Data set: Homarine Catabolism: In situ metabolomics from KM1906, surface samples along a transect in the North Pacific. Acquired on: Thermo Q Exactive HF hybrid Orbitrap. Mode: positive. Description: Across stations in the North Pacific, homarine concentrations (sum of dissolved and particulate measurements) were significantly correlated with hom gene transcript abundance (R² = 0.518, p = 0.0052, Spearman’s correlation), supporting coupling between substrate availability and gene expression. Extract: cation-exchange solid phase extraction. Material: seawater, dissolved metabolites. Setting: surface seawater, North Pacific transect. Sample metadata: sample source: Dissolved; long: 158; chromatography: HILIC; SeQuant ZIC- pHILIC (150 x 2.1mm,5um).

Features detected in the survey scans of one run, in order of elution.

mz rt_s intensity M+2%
344.929 1067 2.5e4 -
72.045 1067 1.6e4 -
100.040 1067 1.6e4 -
352.937 1068 2.8e4 -
590.716 1068 2.5e4 -
759.713 1068 2.4e4 -
366.911 1068 2.4e4 -
169.086 1068 2.1e4 -
302.991 1068 1.8e4 -
124.097 1068 1.7e4 -
579.781 1068 1.6e4 -
490.894 1068 1.6e4 -
447.347 1068 1.4e4 -
300.844 1069 7.2e4 -
278.862 1069 6.4e4 -
285.964 1069 6.3e4 -
93.022 1069 5.0e4 -
562.720 1069 3.9e4 -
569.828 1069 3.6e4 -
322.826 1069 3.3e4 -
521.819 1069 2.8e4 -
581.761 1069 2.4e4 -
531.885 1069 2.2e4 -
492.324 1069 2.2e4 -
439.885 1069 2.0e4 -
425.856 1069 1.9e4 -
170.154 1069 1.8e4 -
591.809 1069 1.7e4 -
178.036 1069 1.5e4 -
102.034 1069 1.5e4 -
367.094 1069 1.5e4 -
500.805 1069 1.4e4 -
382.889 1070 6.9e4 -
798.721 1070 5.0e4 -
264.893 1070 4.7e4 -
771.784 1070 4.6e4 -
542.890 1070 3.8e4 -
298.960 1070 3.5e4 -
258.930 1070 2.7e4 -
574.825 1070 2.1e4 -
404.871 1070 2.0e4 -
337.890 1070 1.8e4 -
166.050 1070 1.8e4 -
793.767 1071 6.0e4 -
602.747 1071 4.8e4 -
341.862 1071 4.8e4 -
803.677 1071 4.5e4 -
535.780 1071 4.0e4 -
808.632 1071 2.2e4 -
517.862 1071 2.1e4 -
230.175 1071 2.1e4 -
173.081 1071 2.0e4 -
557.762 1071 1.8e4 -
400.900 1071 1.8e4 -
754.758 1072 5.9e4 -
781.695 1072 5.0e4 -
547.845 1072 4.5e4 -
597.792 1072 4.3e4 -
592.836 1072 3.5e4 -
516.864 1072 3.5e4 -
788.811 1072 3.2e4 -
786.651 1072 2.7e4 -
576.806 1072 2.2e4 -
276.964 1072 2.1e4 -
209.154 1072 1.5e4 -
213.278 1072 1.5e4 -
158.118 1072 1.5e4 -
624.729 1072 3.0e4 -
540.740 1072 2.3e4 -
359.872 1072 2.1e4 -
213.185 1072 1.6e4 -
170.118 1072 1.5e4 -
121.101 1072 1.4e4 -
258.938 1073 2.6e4 -
286.874 1073 2.2e4 -
93.041 1073 1.6e4 -
403.874 1073 1.6e4 -
522.817 1073 1.4e4 -
319.880 1074 5.4e4 -
151.097 1074 1.9e4 -
195.088 1074 1.9e4 -
67.042 1075 2.0e4 -
93.045 1075 1.9e4 -
124.041 1075 1.7e4 -
495.849 1076 2.1e4 -
115.051 1076 1.9e4 -
227.275 1077 1.8e4 -
447.826 1077 1.5e4 -
88.022 1077 1.4e4 -
159.022 1078 2.1e4 -
289.249 1078 1.5e4 -
130.065 1078 1.4e4 -
480.818 1080 2.4e4 -
369.861 1080 2.2e4 -
139.076 1080 1.8e4 -
662.769 1080 1.7e4 -
440.906 1081 2.2e4 -
303.904 1081 1.8e4 -
182.027 1081 1.6e4 -
368.827 1081 1.4e4 -
261.143 1082 1.8e4 -
229.199 1082 1.4e4 -
124.041 1084 1.9e4 -
323.910 1084 1.7e4 -
206.140 1085 1.8e4 -
418.894 1085 1.6e4 -
61.049 1085 1.6e4 -
416.374 1086 1.5e4 -
111.117 1087 1.5e4 -
172.116 1087 1.5e4 -
71.050 1088 1.9e4 -
178.123 1088 1.7e4 -
104.107 1088 1.5e4 -
314.886 1089 1.4e4 -
340.268 1089 1.8e4 -
300.928 1090 2.4e4 -
101.035 1090 2.0e4 -
164.971 1090 1.6e4 -
77.039 1091 4.2e4 -
153.077 1091 2.0e4 -
230.175 1091 1.8e4 -
582.839 1091 1.6e4 -
111.040 1091 1.5e4 -
139.050 1091 1.5e4 -
313.984 1093 3.0e4 -
171.960 1093 1.5e4 -
149.117 1094 1.8e4 -
265.177 1094 1.7e4 -
390.965 1096 2.2e4 -
552.872 1096 1.8e4 -
109.076 1096 1.6e4 -
356.280 1097 1.5e4 -
397.916 1098 3.4e4 -
420.832 1098 1.9e4 -
125.108 1098 1.7e4 -
387.913 1099 2.3e4 -
408.801 1100 3.5e4 -
362.929 1100 2.0e4 -
430.783 1100 1.6e4 -
294.973 1100 1.6e4 -
185.154 1100 1.5e4 -
442.814 1101 2.8e4 -
122.060 1101 1.8e4 -
399.847 1101 1.7e4 -
151.097 1101 1.6e4 -
435.951 1101 1.6e4 -
415.877 1101 1.5e4 -
464.796 1102 1.9e4 -
339.904 1102 1.8e4 -
437.859 1102 1.7e4 -
386.819 1103 7.5e4 -
484.837 1103 2.1e4 -
416.874 1103 1.6e4 -
123.081 1103 1.5e4 -
474.894 1105 5.4e4 -
158.118 1105 1.5e4 -
338.870 1106 2.2e4 -
214.984 1106 1.7e4 -
202.109 1106 1.5e4 -
104.108 1107 1.6e4 -
124.041 1108 1.9e4 -
125.082 1109 1.7e4 -
129.066 1109 1.4e4 -
506.853 1110 1.8e4 -
97.051 1111 1.4e4 -
215.164 1112 1.5e4 -
346.982 1112 1.4e4 -
303.903 1113 2.0e4 -
322.867 1113 1.5e4 -
209.154 1114 1.6e4 -
106.066 1114 1.5e4 -
213.278 1115 1.6e4 -
157.086 1115 1.4e4 -
141.051 1116 4.4e4 -
166.065 1116 1.8e4 -
323.910 1116 1.6e4 -
84.058 1116 1.4e4 -
100.051 1117 1.9e4 -
156.077 1117 1.4e4 -
180.102 1118 1.4e4 -
101.080 1119 1.5e4 -
457.880 1119 2.7e4 -
473.898 1119 2.1e4 -
129.091 1119 1.7e4 -
381.881 1119 1.7e4 -
506.852 1119 1.6e4 -
144.081 1119 1.6e4 -
212.212 1119 1.5e4 -
518.902 1119 1.4e4 -
77.039 1120 4.5e4 -
475.894 1120 2.3e4 -
456.883 1120 1.8e4 -
124.041 1120 1.7e4 -
207.018 1121 2.5e4 -
60.058 1121 1.8e4 -
476.892 1121 1.5e4 -
222.950 1121 1.4e4 -
188.948 1121 1.4e4 -
182.165 1121 1.4e4 -
175.119 1122 3.5e4 -
266.915 1122 1.4e4 -
86.097 1122 1.4e4 -
202.144 1124 1.7e4 -
77.039 1126 4.0e4 -
135.067 1126 1.5e4 -
188.128 1129 1.9e4 -
379.902 1129 1.7e4 -
180.940 1129 1.5e4 -
393.958 1129 1.5e4 -
226.937 1129 1.5e4 -
179.011 1130 1.6e4 -
249.185 1130 1.6e4 -
212.165 1130 1.6e4 -
395.920 1131 3.4e4 -
398.913 1131 2.0e4 -
477.869 1131 1.5e4 -
164.971 1131 1.4e4 -
74.061 1132 7.3e4 -
274.937 1133 1.7e4 -
195.088 1133 1.5e4 -
142.086 1133 1.4e4 -
173.081 1133 1.4e4 -
347.879 1133 1.4e4 -
303.903 1134 1.8e4 -
308.886 1134 1.7e4 -
195.122 1135 1.6e4 -
174.113 1136 1.7e4 -
119.062 1136 1.5e4 -
313.996 1137 2.2e4 -
373.947 1137 1.6e4 -
404.859 1138 1.7e4 -
362.929 1138 1.6e4 -
316.954 1138 1.6e4 -
136.950 1139 5.2e4 -
322.867 1139 1.4e4 -
178.123 1140 1.5e4 -
183.138 1140 1.4e4 -
294.973 1141 2.0e4 -
136.076 1141 1.6e4 -
476.892 1141 1.6e4 -
462.147 1142 1.7e4 -
84.058 1142 1.4e4 -
124.041 1143 2.2e4 -
97.051 1143 1.7e4 -
209.154 1144 1.7e4 -
370.983 1144 1.7e4 -
261.121 1144 1.7e4 -
185.154 1144 1.6e4 -
211.170 1144 1.5e4 -
346.982 1147 1.7e4 -
105.070 1147 1.4e4 -
179.011 1147 1.4e4 -
380.859 1148 1.6e4 -
274.937 1149 1.8e4 -
421.873 1149 1.6e4 -
239.932 1149 1.6e4 -
100.051 1149 1.5e4 -
340.866 1149 1.4e4 -
143.011 1149 1.5e4 -
381.881 1149 1.4e4 -
121.102 1151 2.0e4 -
214.906 1151 1.8e4 -
213.278 1151 1.6e4 -
213.078 1151 1.4e4 -
108.045 1152 1.4e4 -
104.108 1153 1.8e4 -
135.067 1153 1.7e4 -
136.062 1153 1.6e4 -
171.960 1153 1.6e4 -
209.154 1153 1.4e4 -
261.144 1154 1.7e4 -
142.086 1154 1.6e4 -
93.070 1155 1.7e4 -
236.898 1155 1.4e4 -
156.077 1155 1.4e4 -
81.071 1156 1.7e4 -
120.024 1157 1.7e4 -
197.154 1157 1.4e4 -
124.041 1158 2.2e4 -
84.045 1158 1.8e4 -
229.199 1158 1.5e4 -
125.108 1158 1.4e4 -
362.929 1159 1.8e4 -
340.268 1159 1.4e4 -
440.906 1160 1.7e4 -
480.859 1160 1.7e4 -
338.870 1161 2.0e4 -
242.914 1161 1.5e4 -
144.081 1161 1.4e4 -
298.903 1162 1.9e4 -
340.866 1162 1.8e4 -
421.873 1162 1.6e4 -
102.055 1162 1.4e4 -
157.123 1162 1.4e4 -
195.088 1163 1.7e4 -
304.176 1163 1.4e4 -
211.062 1163 1.7e4 -
231.160 1164 1.9e4 -
206.140 1164 1.5e4 -
151.097 1165 1.7e4 -
198.950 1165 1.5e4 -
316.189 1166 1.8e4 -
226.904 1166 1.6e4 -
129.091 1168 1.5e4 -
184.920 1169 1.8e4 -
141.139 1169 1.6e4 -
280.163 1169 1.4e4 -
124.041 1171 2.1e4 -
111.040 1172 1.8e4 -
91.030 1172 1.8e4 -
93.045 1172 1.7e4 -
77.039 1173 4.8e4 -
111.117 1173 1.7e4 -
314.147 1173 1.6e4 -
212.165 1173 1.6e4 -
230.175 1174 1.7e4 -
265.177 1177 1.7e4 -
340.883 1177 1.6e4 -
67.042 1177 1.5e4 -
126.092 1177 1.5e4 -
159.149 1177 1.4e4 -
128.082 1178 1.7e4 -
70.041 1179 1.5e4 -
232.114 1179 1.4e4 -
124.041 1180 2.2e4 -
178.123 1180 1.5e4 -
302.882 1182 1.6e4 -
172.116 1182 1.5e4 -
416.862 1182 1.4e4 -
136.950 1183 6.3e4 -
198.944 1183 2.0e4 -
109.076 1183 1.7e4 -
143.011 1183 1.4e4 -
299.943 1184 1.5e4 -
129.091 1185 1.4e4 -
251.985 1186 1.6e4 -
157.086 1186 1.5e4 -
123.081 1186 1.5e4 -
124.042 1187 2.1e4 -
381.881 1187 1.4e4 -
226.904 1188 1.8e4 -
156.991 1190 2.2e4 -
149.117 1193 2.1e4 -
189.114 1193 1.5e4 -
90.056 1194 1.7e4 -
99.045 1195 1.4e4 -
111.117 1196 1.7e4 -
379.901 1197 1.6e4 -
100.025 1197 1.4e4 -
480.858 1198 1.6e4 -
274.937 1200 2.2e4 -
123.081 1201 1.6e4 -
232.114 1201 1.5e4 -
211.170 1203 1.4e4 -
193.002 1204 2.2e4 -
440.907 1206 1.6e4 -
279.915 1206 1.5e4 -
100.051 1208 1.6e4 -
178.986 1208 2.6e4 -
227.270 1208 1.9e4 -
91.042 1209 6.4e4 -
137.057 1209 2.4e4 -
73.040 1209 2.2e4 -
159.022 1209 2.2e4 -
113.046 1209 1.7e4 -
552.872 1209 1.6e4 -
496.872 1209 1.6e4 -
107.061 1209 1.5e4 -
70.041 1210 2.1e4 -
106.066 1210 1.7e4 -
86.097 1210 1.7e4 -
108.045 1210 1.6e4 -
71.050 1210 1.6e4 -
127.087 1210 1.5e4 -
111.039 1210 1.4e4 -
239.932 1210 1.4e4 -
89.060 1211 2.0e4 -
399.028 1211 1.5e4 -
198.950 1211 1.5e4 -
108.056 1211 1.4e4 -
179.064 1212 1.8e4 -
255.116 1212 1.6e4 -
209.154 1212 1.5e4 -
178.123 1212 1.4e4 -
96.053 1213 3.4e4 -
462.147 1213 1.9e4 -
213.078 1213 1.7e4 -
375.887 1213 1.7e4 -
236.909 1213 1.6e4 -
236.898 1213 1.5e4 -
220.932 1213 1.4e4 -
82.066 1213 1.4e4 -
136.062 1214 2.0e4 -
105.070 1214 1.8e4 -
211.062 1214 1.7e4 -
84.081 1215 1.8e4 -
240.142 1215 1.7e4 -
125.108 1215 1.4e4 -
156.102 1215 1.4e4 -
77.039 1216 5.1e4 -
